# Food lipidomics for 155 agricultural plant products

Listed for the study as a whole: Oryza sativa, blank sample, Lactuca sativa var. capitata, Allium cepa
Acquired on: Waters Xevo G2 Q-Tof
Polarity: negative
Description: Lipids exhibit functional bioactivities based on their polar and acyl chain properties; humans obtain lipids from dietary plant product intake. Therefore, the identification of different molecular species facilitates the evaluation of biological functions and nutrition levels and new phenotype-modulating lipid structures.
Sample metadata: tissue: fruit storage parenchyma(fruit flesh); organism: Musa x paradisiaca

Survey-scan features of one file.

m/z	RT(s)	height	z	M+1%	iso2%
101.9343	292	3.6e2	-	-	-
877.6374	292	2.9e2	-	-	-
846.5847	292	4.8e2	-	-	-
299.1999	292	3.6e2	-	-	-
672.4705	292	5.7e2	-	-	-
803.5574	292	3.7e2	-	-	-
1008.6511	292	3.0e2	-	-	-
160.8413	292	2.2e2	-	-	-
159.9741	293	2.3e2	-	-	-
320.7143	293	4.8e2	-	-	-
818.6186	293	4.3e2	-	-	-
221.8428	293	4.2e2	-	-	-
841.5741	293	3.7e2	-	-	-
257.8143	293	2.3e2	-	-	-
673.4704	294	4.6e2	-	-	-
1007.6407	294	3.4e2	-	-	-
255.8219	294	2.2e2	-	-	-
107.0211	294	2.2e2	-	-	-
195.8081	294	7.0e2	-	-	-
696.4755	294	3.9e2	-	-	-
800.5593	294	4.1e2	-	-	-
726.4221	294	2.3e2	-	-	-
219.8417	295	6.9e2	-	-	-
324.7163	295	3.4e2	-	-	-
857.6131	295	2.7e2	-	-	-
745.5570	295	2.9e2	-	-	-
819.5668	295	2.4e2	-	-	-
673.4826	295	7.0e2	-	-	-
697.4774	295	6.6e2	-	-	-
121.0418	295	3.6e2	-	-	-
833.5863	296	2.5e2	-	-	-
693.4541	296	3.6e2	-	-	-
699.4997	296	3.2e2	-	-	-
182.8349	296	2.4e2	-	-	-
124.0500	296	2.2e2	-	-	-
820.5482	296	2.3e2	-	-	-
144.0527	296	2.1e2	-	-	-
859.6341	296	6.4e2	-	-	-
381.3734	296	5.8e2	-	-	-
744.5405	296	3.1e2	-	-	-
816.5829	297	7.2e2	-	-	-
199.8045	297	4.8e2	-	-	-
545.4237	297	3.9e2	-	-	-
142.8797	297	2.7e2	-	-	-
849.6016	297	2.5e2	-	-	-
974.4868	297	2.2e2	-	-	-
718.9086	297	2.9e2	-	-	-
106.0395	297	2.1e2	-	-	-
857.6088	298	5.7e2	-	-	-
861.6324	298	5.2e2	-	-	-
322.7167	298	5.0e2	-	-	-
895.6013	298	4.7e2	-	-	-
299.2042	298	4.5e2	-	-	-
726.4397	298	2.1e2	-	-	-
830.6096	298	6.3e2	-	-	-
320.7172	298	5.2e2	-	-	-
219.8483	298	4.6e2	-	-	-
856.6065	298	4.3e2	-	-	-
133.0135	298	2.8e2	-	-	-
976.4773	298	2.6e2	-	-	-
257.8209	298	2.4e2	-	-	-
1451.8410	298	2.1e2	-	-	-
800.5441	299	5.0e2	-	-	-
148.0514	299	2.6e2	-	-	-
693.4519	299	3.2e2	-	-	-
820.5818	299	2.2e2	-	-	-
255.8175	299	5.9e2	-	-	-
672.4734	299	4.2e2	-	-	-
134.8929	299	3.9e2	-	-	-
159.9793	299	3.5e2	-	-	-
997.7129	300	3.6e2	-	-	-
144.9214	300	2.3e2	-	-	-
148.0475	300	2.3e2	-	-	-
199.8037	300	4.6e2	-	-	-
794.5371	300	2.5e2	-	-	-
324.7129	300	2.5e2	-	-	-
822.5672	300	2.1e2	-	-	-
797.6321	300	5.5e2	-	-	-
940.5694	300	2.4e2	-	-	-
133.0082	301	5.1e2	-	-	-
718.4069	301	3.8e2	-	-	-
855.5918	301	3.1e2	-	-	-
801.5501	301	2.2e2	-	-	-
958.6319	301	3.9e2	-	-	-
221.8394	301	3.5e2	-	-	-
840.5732	301	2.4e2	-	-	-
894.6166	301	2.3e2	-	-	-
109.0411	302	6.5e2	-	-	-
732.4449	302	2.2e2	-	-	-
130.0377	302	2.1e2	-	-	-
144.8826	302	5.0e2	-	-	-
134.0339	302	2.9e2	-	-	-
182.8373	302	2.6e2	-	-	-
107.0220	302	2.2e2	-	-	-
299.2000	302	4.6e2	-	-	-
718.4198	302	4.4e2	-	-	-
199.8068	302	3.1e2	-	-	-
123.0524	303	5.3e2	-	-	-
865.6326	303	5.0e2	-	-	-
725.9321	303	3.1e2	-	-	-
